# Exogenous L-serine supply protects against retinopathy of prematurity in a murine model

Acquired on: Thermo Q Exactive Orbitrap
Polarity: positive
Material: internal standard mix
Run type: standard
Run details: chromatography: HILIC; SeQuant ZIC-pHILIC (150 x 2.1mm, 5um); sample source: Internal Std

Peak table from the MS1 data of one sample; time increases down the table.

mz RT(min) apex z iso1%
415.210 1.92 7.6e3 - -
229.235 1.92 6.3e3 - -
309.226 1.92 6.1e3 - -
345.096 1.94 7.4e3 - -
245.023 1.97 1.3e4 - -
84.674 1.97 7.5e3 - -
282.047 1.97 6.2e3 - -
292.074 1.99 6.7e3 - -
750.561 2.01 1.5e4 - -
515.411 2.01 1.0e4 - -
350.075 2.01 7.8e3 - -
145.014 2.03 4.2e4 - -
219.047 2.03 1.5e4 - -
114.113 2.03 7.9e3 - -
200.127 2.05 7.0e3 - -
98.097 2.05 6.5e3 - -
74.109 2.07 8.5e3 - -
191.127 2.07 6.1e3 - -
158.117 2.14 1.7e4 - -
221.897 2.14 1.7e4 - -
169.133 2.14 7.4e3 - -
150.091 2.14 6.7e3 - -
399.346 2.14 6.0e3 - -
270.314 2.16 1.2e4 - -
156.149 2.16 6.5e3 - -
105.074 2.18 7.8e3 - -
114.114 2.23 7.8e3 - -
121.011 2.27 6.6e3 - -
121.031 2.27 6.4e3 - -
532.438 2.29 1.7e4 - -
105.070 2.29 9.0e3 - -
196.884 2.29 8.1e3 - -
292.070 2.29 7.0e3 - -
474.892 2.32 9.3e3 - -
251.046 2.32 7.1e3 - -
125.096 2.32 6.3e3 - -
139.075 2.32 6.2e3 - -
348.245 2.32 6.0e3 - -
102.066 2.34 3.3e4 - -
145.979 2.34 3.1e4 - -
117.066 2.34 3.0e4 - -
116.082 2.34 2.2e4 - -
89.035 2.34 1.4e4 - -
267.108 2.34 1.0e4 - -
144.076 2.34 1.0e4 - -
121.101 2.34 6.4e3 - -
174.160 2.36 8.5e3 - -
225.195 2.36 6.7e3 - -
123.964 2.38 5.0e4 - -
190.057 2.38 1.7e4 - -
199.985 2.38 8.0e3 - -
238.914 2.38 7.7e3 - -
433.330 2.38 6.6e3 - -
664.456 2.38 6.3e3 - -
97.992 2.40 1.5e4 - -
140.010 2.42 6.4e3 - -
105.953 2.45 5.9e4 - -
144.950 2.45 4.0e4 - -
150.077 2.45 6.3e3 - -
207.158 2.45 6.1e3 - -
74.109 2.47 8.4e3 - -
202.108 2.47 8.3e3 - -
182.092 2.47 6.4e3 - -
174.972 2.49 1.4e4 - -
118.032 2.49 7.1e3 - -
355.933 2.49 6.2e3 - -
144.950 2.53 3.9e4 - -
165.077 2.53 1.4e4 - -
161.082 2.53 1.0e4 - -
350.077 2.53 6.8e3 - -
292.074 2.53 6.1e3 - -
200.073 2.53 6.1e3 - -
259.190 2.53 6.1e3 - -
210.898 2.56 1.2e4 - -
234.911 2.56 7.4e3 - -
177.127 2.56 6.2e3 - -
145.013 2.58 3.9e4 - -
74.108 2.58 1.0e4 - -
103.123 2.58 7.9e3 - -
184.111 2.60 9.4e3 - -
247.166 2.60 8.7e3 - -
124.112 2.60 8.4e3 - -
222.024 2.60 8.1e3 - -
751.564 2.60 7.7e3 - -
145.097 2.60 7.2e3 - -
311.257 2.60 7.1e3 - -
343.130 2.60 7.1e3 - -
159.157 2.60 6.3e3 - -
166.020 2.62 2.0e4 - -
396.915 2.62 1.9e4 - -
139.123 2.62 1.1e4 - -
297.021 2.62 1.0e4 - -
144.102 2.62 8.6e3 - -
638.570 2.62 7.6e3 - -
214.252 2.65 6.6e3 - -
200.058 2.67 6.0e3 - -
149.013 2.74 1.9e4 - -
629.194 2.74 1.4e4 - -
257.954 2.74 1.4e4 - -
136.075 2.74 7.2e3 - -
554.174 2.76 2.1e4 - -
628.194 2.76 1.8e4 - -
702.212 2.76 1.6e4 1 72
471.104 2.76 1.5e4 - -
372.099 2.76 1.1e4 - -
776.231 2.76 9.7e3 - -
258.975 2.76 7.6e3 - -
74.086 2.78 8.9e3 - -
114.070 2.78 6.7e3 - -
146.948 2.80 2.0e4 - -
167.055 2.80 1.2e4 - -
486.935 2.83 2.0e4 - -
473.319 2.83 1.5e4 - -
273.039 2.83 1.3e4 - -
373.097 2.83 9.3e3 - -
446.903 2.85 4.3e4 - -
405.877 2.85 4.0e4 - -
285.297 2.85 3.6e4 - -
391.004 2.85 3.3e4 - -
431.035 2.85 1.7e4 - -
235.168 2.85 1.6e4 - -
273.060 2.85 1.4e4 - -
279.101 2.85 1.2e4 - -
329.171 2.87 4.3e4 - -
310.041 2.87 3.9e4 - -
189.974 2.87 3.0e4 - -
111.044 2.87 1.6e4 - -
355.068 2.90 5.5e4 - -
173.118 2.90 5.2e4 - -
299.257 2.90 5.1e4 - -
607.931 2.90 4.3e4 - -
200.933 2.90 4.1e4 - -
195.122 2.90 3.9e4 - -
406.872 2.90 3.8e4 - -
297.241 2.90 3.7e4 - -
332.118 2.90 3.3e4 - -
408.870 2.90 3.0e4 - -
344.828 2.90 2.7e4 - -
140.010 2.90 2.6e4 - -
281.246 2.90 2.5e4 - -
125.090 2.90 2.4e4 - -
376.388 2.90 2.3e4 - -
378.992 2.92 5.8e4 - -
569.897 2.92 5.8e4 - -
200.200 2.92 5.4e4 - -
187.028 2.92 5.3e4 - -
167.033 2.92 5.1e4 - -
392.253 2.92 5.1e4 - -
451.163 2.92 4.7e4 - -
119.085 2.92 4.5e4 - -
224.948 2.92 4.4e4 - -
440.357 2.92 4.3e4 - -
279.231 2.92 4.2e4 - -
307.918 2.92 4.1e4 - -
100.645 2.92 4.0e4 - -
449.347 2.92 3.9e4 - -
337.953 2.92 3.8e4 - -
253.215 2.92 3.7e4 - -
115.536 2.92 3.5e4 - -
157.258 2.92 3.4e4 - -
380.988 2.92 3.3e4 - -
279.158 2.92 3.3e4 - -
195.101 2.92 3.2e4 - -
69.892 2.92 3.1e4 - -
295.226 2.92 3.0e4 - -
95.073 2.92 2.7e4 - -
133.996 2.92 2.5e4 - -
353.835 2.92 2.4e4 - -
905.805 2.92 2.4e4 - -
78.326 2.92 2.3e4 - -
226.453 2.92 2.2e4 - -
187.151 2.92 2.0e4 - -
277.127 2.95 5.7e4 - -
302.819 2.95 5.7e4 - -
84.673 2.95 5.7e4 - -
334.888 2.95 5.3e4 - -
322.077 2.95 5.0e4 - -
78.357 2.95 4.9e4 - -
225.195 2.95 4.8e4 - -
86.006 2.95 4.8e4 - -
300.925 2.95 4.8e4 - -
159.988 2.95 4.5e4 - -
130.086 2.95 4.5e4 - -
219.137 2.95 4.5e4 - -
285.017 2.95 4.3e4 - -
258.986 2.95 4.2e4 - -
466.174 2.95 4.0e4 - -
220.950 2.95 3.8e4 - -
81.070 2.95 3.8e4 - -
252.996 2.95 3.8e4 - -
462.151 2.95 3.7e4 - -
201.051 2.95 3.6e4 - -
155.143 2.95 3.5e4 - -
135.117 2.95 3.5e4 - -
420.331 2.95 3.4e4 - -
249.184 2.95 3.3e4 - -
279.571 2.95 3.1e4 - -
224.009 2.95 3.1e4 - -
179.106 2.95 2.9e4 - -
105.045 2.95 2.8e4 - -
